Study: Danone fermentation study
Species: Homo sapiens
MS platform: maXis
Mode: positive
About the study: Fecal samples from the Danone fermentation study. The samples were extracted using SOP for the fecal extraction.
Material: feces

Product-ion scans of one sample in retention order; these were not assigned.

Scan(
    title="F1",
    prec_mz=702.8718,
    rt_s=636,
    x=[699.988, 699.453, 698.954, 698.892, 505.341, 503.315, 498.901, 467.312, 447.294, 438.786, 438.304, 431.916, 430.913, 389.250, 371.235, 362.929, 294.934, 226.952, 175.134, 158.963, 117.092, 99.083],
    intensity=[69, 116, 66, 81, 116, 56, 174, 74, 104, 82, 53, 133, 765, 53, 63, 187, 65, 999, 61, 274, 125, 65]
)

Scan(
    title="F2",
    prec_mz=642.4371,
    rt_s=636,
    x=[642.438, 640.916, 640.408, 639.621, 638.952, 629.100, 616.997, 601.438, 434.950, 362.923, 355.279, 353.185, 337.102, 298.976, 283.265, 282.304, 230.984, 226.950, 217.065, 200.949, 198.108, 157.115],
    intensity=[469, 432, 999, 66, 99, 72, 70, 62, 64, 62, 62, 76, 66, 66, 142, 62, 88, 199, 64, 119, 60, 66]
)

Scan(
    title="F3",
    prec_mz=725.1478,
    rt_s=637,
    x=[725.153, 723.545, 723.493, 723.167, 722.482, 721.470, 707.151, 706.821, 706.491, 706.149, 705.816, 704.440, 687.451, 686.443, 686.381, 685.434, 664.292, 475.581, 226.948, 203.122, 200.117, 87.046],
    intensity=[942, 42, 74, 71, 72, 52, 112, 95, 431, 445, 66, 56, 96, 504, 52, 999, 53, 42, 89, 43, 40, 79]
)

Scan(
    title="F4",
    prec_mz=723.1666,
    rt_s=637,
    x=[721.499, 719.155, 710.518, 709.808, 706.824, 706.489, 706.147, 705.468, 687.442, 686.439, 685.438, 681.944, 671.806, 663.465, 447.905, 362.927, 243.933, 226.953, 226.917, 203.122, 158.965, 90.983],
    intensity=[183, 47, 50, 61, 96, 63, 62, 53, 61, 421, 999, 51, 50, 98, 99, 116, 83, 223, 82, 47, 78, 59]
)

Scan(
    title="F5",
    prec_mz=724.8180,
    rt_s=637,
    x=[724.820, 723.165, 722.524, 721.497, 709.830, 707.705, 707.154, 706.819, 706.489, 706.256, 706.152, 705.797, 705.468, 705.299, 687.441, 686.438, 685.434, 672.800, 345.004, 337.097, 226.949, 90.978],
    intensity=[999, 54, 58, 76, 48, 38, 198, 242, 334, 50, 443, 109, 65, 56, 111, 408, 842, 45, 40, 41, 85, 39]
)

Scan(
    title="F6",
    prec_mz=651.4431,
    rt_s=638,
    x=[651.442, 649.454, 648.782, 648.448, 648.391, 648.206, 648.109, 647.434, 622.315, 515.886, 511.283, 430.917, 429.281, 379.925, 374.240, 362.926, 338.109, 337.102, 302.213, 291.157, 243.940, 226.951],
    intensity=[999, 164, 58, 152, 59, 48, 158, 157, 52, 42, 41, 48, 51, 69, 41, 66, 152, 957, 48, 45, 61, 232]
)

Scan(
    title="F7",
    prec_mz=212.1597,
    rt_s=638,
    x=[212.162, 182.187, 169.178, 142.184, 131.091, 130.172, 130.085, 84.081],
    intensity=[581, 41, 27, 22, 109, 27, 999, 23]
)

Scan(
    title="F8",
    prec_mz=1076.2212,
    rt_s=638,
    x=[1076.226, 1074.246, 1073.236, 1048.232, 1046.710, 976.854, 838.841, 837.824, 775.516, 770.846, 735.808, 719.837, 719.803, 498.896, 438.945, 435.976, 430.911, 362.920, 294.936, 227.952, 226.953, 158.963],
    intensity=[999, 62, 55, 53, 139, 49, 65, 59, 52, 106, 62, 69, 49, 114, 58, 53, 276, 160, 98, 59, 647, 120]
)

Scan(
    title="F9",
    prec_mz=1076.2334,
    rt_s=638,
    x=[1076.228, 1048.720, 1047.721, 1047.667, 1046.670, 960.813, 940.816, 906.836, 838.827, 770.850, 702.864, 634.872, 566.904, 498.907, 456.831, 430.918, 362.925, 362.873, 352.905, 316.144, 226.951, 158.964],
    intensity=[999, 55, 111, 102, 49, 47, 58, 55, 81, 88, 66, 102, 46, 100, 52, 182, 211, 52, 65, 47, 342, 83]
)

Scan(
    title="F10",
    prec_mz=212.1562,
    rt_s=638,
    x=[210.185, 169.078, 131.089, 130.086, 130.057, 124.120],
    intensity=[20, 26, 42, 999, 32, 21]
)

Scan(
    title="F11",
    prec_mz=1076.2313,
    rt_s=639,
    x=[1076.226, 1074.448, 1054.737, 1053.226, 1052.722, 1048.243, 1047.714, 1046.939, 1020.031, 940.819, 670.889, 664.037, 570.930, 566.882, 498.889, 434.939, 430.915, 362.927, 292.958, 226.950, 226.919, 158.961],
    intensity=[999, 41, 51, 67, 48, 57, 38, 46, 45, 70, 42, 40, 56, 42, 117, 45, 191, 200, 57, 626, 90, 86]
)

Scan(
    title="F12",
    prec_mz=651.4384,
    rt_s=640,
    x=[651.443, 649.434, 648.830, 648.434, 648.106, 647.764, 637.742, 622.440, 447.905, 430.920, 405.174, 384.066, 338.109, 337.104, 336.701, 334.998, 329.174, 313.978, 243.947, 226.953, 158.966, 90.976],
    intensity=[661, 125, 45, 276, 109, 94, 42, 53, 72, 48, 46, 48, 113, 999, 40, 53, 41, 44, 58, 225, 130, 63]
)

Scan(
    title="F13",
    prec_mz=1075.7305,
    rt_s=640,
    x=[1075.729, 1073.752, 1068.361, 1053.730, 1053.211, 1052.729, 1042.470, 906.812, 772.866, 770.854, 634.878, 529.968, 498.900, 430.909, 362.927, 325.063, 303.166, 294.942, 243.941, 226.953, 216.927, 87.043],
    intensity=[999, 83, 53, 53, 56, 77, 51, 104, 50, 217, 69, 71, 116, 283, 203, 54, 50, 89, 93, 576, 63, 51]
)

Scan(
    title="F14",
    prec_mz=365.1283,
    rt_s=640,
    x=[363.241, 363.176, 359.135, 316.810, 299.982, 271.342, 266.784, 246.145, 243.093, 230.984, 229.083, 227.955, 227.928, 226.951, 162.998, 162.009, 161.016, 159.965, 158.963, 158.843, 129.990, 90.977],
    intensity=[80, 69, 29, 30, 32, 57, 54, 50, 39, 59, 30, 39, 29, 999, 124, 32, 28, 33, 822, 47, 111, 967]
)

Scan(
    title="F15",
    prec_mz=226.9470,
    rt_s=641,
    x=[158.964, 144.099, 108.991, 91.981, 90.976],
    intensity=[320, 29, 33, 39, 999]
)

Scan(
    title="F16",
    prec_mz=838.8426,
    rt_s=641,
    x=[837.029, 836.924, 834.974, 822.227, 821.885, 770.861, 703.856, 702.867, 634.880, 566.885, 498.899, 432.923, 431.920, 430.914, 362.927, 298.969, 296.996, 294.937, 243.936, 226.951, 226.917, 158.963],
    intensity=[49, 47, 38, 61, 50, 72, 40, 152, 117, 263, 46, 38, 48, 186, 309, 56, 44, 96, 37, 999, 38, 191]
)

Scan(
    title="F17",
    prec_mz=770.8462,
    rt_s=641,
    x=[758.155, 756.011, 750.754, 725.159, 634.874, 567.883, 567.850, 566.885, 499.892, 498.900, 469.990, 430.912, 362.927, 298.976, 295.923, 295.169, 294.930, 227.954, 226.951, 158.964, 158.941, 90.976],
    intensity=[50, 38, 36, 49, 63, 45, 33, 165, 52, 265, 32, 344, 236, 42, 32, 31, 35, 33, 999, 246, 56, 83]
)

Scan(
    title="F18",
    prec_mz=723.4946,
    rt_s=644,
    x=[723.500, 721.505, 712.498, 709.815, 706.145, 686.438, 685.433, 649.412, 610.010, 447.910, 345.229, 226.952, 157.126],
    intensity=[244, 151, 96, 161, 140, 600, 999, 104, 98, 157, 96, 360, 120]
)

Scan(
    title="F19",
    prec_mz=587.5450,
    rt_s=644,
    x=[587.550, 585.538, 585.032, 584.382, 554.869, 553.623, 520.349, 479.528, 475.864, 431.238, 379.922, 343.938, 334.136, 334.085, 268.968, 242.282, 233.121, 226.952, 216.924, 184.876, 90.977, 80.948],
    intensity=[999, 54, 30, 25, 30, 25, 21, 23, 20, 32, 34, 22, 26, 40, 20, 32, 30, 75, 50, 35, 52, 20]
)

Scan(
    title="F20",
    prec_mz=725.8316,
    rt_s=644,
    x=[725.832, 724.177, 723.856, 723.496, 723.172, 723.138, 722.519, 706.482, 706.150, 705.472, 687.443, 686.434, 685.436, 685.357, 583.397, 420.881, 356.217, 313.203, 267.178, 247.824, 226.949, 216.920],
    intensity=[999, 19, 15, 25, 22, 18, 29, 38, 44, 18, 23, 107, 227, 18, 15, 22, 15, 15, 14, 17, 76, 15]
)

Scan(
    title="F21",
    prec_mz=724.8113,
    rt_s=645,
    x=[724.815, 723.166, 721.652, 721.503, 710.493, 709.801, 709.470, 706.814, 706.495, 706.165, 703.443, 686.436, 685.439, 685.377, 226.949, 139.072],
    intensity=[999, 64, 32, 73, 31, 80, 64, 40, 30, 43, 30, 308, 520, 51, 82, 35]
)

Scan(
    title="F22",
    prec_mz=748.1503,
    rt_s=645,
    x=[745.501, 745.164, 744.838, 744.498, 744.159, 727.178, 726.501, 726.162, 725.820, 725.632, 725.494, 725.158, 724.812, 722.050, 709.374, 447.907, 430.923, 362.936, 337.119, 226.951, 189.054, 158.967],
    intensity=[279, 165, 112, 226, 138, 92, 110, 346, 340, 118, 999, 499, 776, 92, 116, 95, 191, 155, 105, 451, 90, 273]
)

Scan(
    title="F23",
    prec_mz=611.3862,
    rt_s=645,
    x=[611.385, 609.413, 609.326, 609.081, 608.941, 588.883, 565.706, 551.745, 542.815, 514.854, 472.892, 340.979, 337.109, 283.266, 270.976, 255.233, 226.949, 200.948, 158.965, 147.003, 135.003, 132.965],
    intensity=[999, 133, 271, 78, 68, 125, 76, 76, 76, 65, 76, 65, 198, 136, 78, 70, 321, 170, 117, 63, 188, 81]
)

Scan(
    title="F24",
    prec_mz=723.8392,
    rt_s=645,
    x=[723.835, 721.499, 721.230, 720.502, 720.397, 709.820, 706.159, 686.434, 685.437, 641.772, 604.873, 476.286, 430.914, 233.178, 226.949],
    intensity=[45, 102, 61, 77, 47, 50, 47, 306, 999, 47, 47, 49, 55, 50, 183]
)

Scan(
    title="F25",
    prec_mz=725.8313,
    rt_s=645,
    x=[725.831, 724.237, 724.183, 723.835, 723.507, 723.159, 722.511, 720.023, 710.149, 709.489, 706.825, 706.488, 706.087, 705.805, 705.493, 687.444, 686.439, 685.442, 685.336, 553.357, 533.327, 226.952],
    intensity=[999, 12, 37, 32, 26, 23, 13, 12, 11, 16, 16, 19, 14, 13, 14, 21, 118, 247, 11, 11, 12, 29]
)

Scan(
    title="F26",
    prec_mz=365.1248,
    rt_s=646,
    x=[363.254, 363.150, 348.380, 250.893, 243.095, 228.951, 227.948, 227.087, 226.949, 226.915, 222.900, 163.077, 163.032, 163.001, 159.969, 158.963, 158.929, 91.981, 90.977],
    intensity=[58, 32, 25, 25, 29, 31, 38, 27, 831, 53, 25, 31, 28, 24, 30, 999, 46, 27, 783]
)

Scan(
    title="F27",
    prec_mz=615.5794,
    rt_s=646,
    x=[615.584, 613.576, 613.527, 613.416, 612.400, 611.897, 588.347, 474.754, 413.182, 413.122, 412.923, 388.852, 316.266, 270.992, 240.964, 226.949, 226.911, 205.991, 197.003, 158.960, 140.974, 90.976],
    intensity=[999, 51, 38, 56, 73, 67, 34, 34, 36, 47, 50, 48, 37, 38, 36, 185, 39, 40, 33, 55, 39, 89]
)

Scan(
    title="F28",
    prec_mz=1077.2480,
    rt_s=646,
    x=[1077.243, 1075.726, 1075.602, 1073.221, 1053.735, 1053.220, 1046.722, 1045.723, 940.762, 846.340, 838.833, 770.847, 718.851, 637.927, 430.917, 362.925, 337.107, 265.971, 226.951, 226.107, 158.964, 88.051],
    intensity=[999, 941, 63, 71, 118, 66, 81, 63, 52, 52, 53, 97, 53, 53, 378, 318, 68, 74, 714, 52, 132, 60]
)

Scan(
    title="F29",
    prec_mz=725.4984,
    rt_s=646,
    x=[725.495, 723.978, 723.844, 723.495, 723.164, 722.495, 706.148, 687.439, 686.439, 685.438, 607.384, 554.362, 496.333, 257.162, 226.951, 158.964],
    intensity=[999, 15, 21, 19, 28, 12, 30, 21, 103, 265, 11, 11, 13, 13, 50, 18]
)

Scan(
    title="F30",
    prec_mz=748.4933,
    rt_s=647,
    x=[745.539, 745.501, 745.173, 744.894, 744.831, 726.509, 726.166, 725.838, 725.492, 725.161, 725.086, 724.819, 710.392, 709.381, 622.797, 474.941, 430.909, 362.928, 336.925, 226.952, 200.960, 158.965],
    intensity=[109, 97, 81, 93, 179, 278, 455, 999, 959, 104, 95, 202, 109, 165, 72, 132, 136, 88, 66, 389, 86, 115]
)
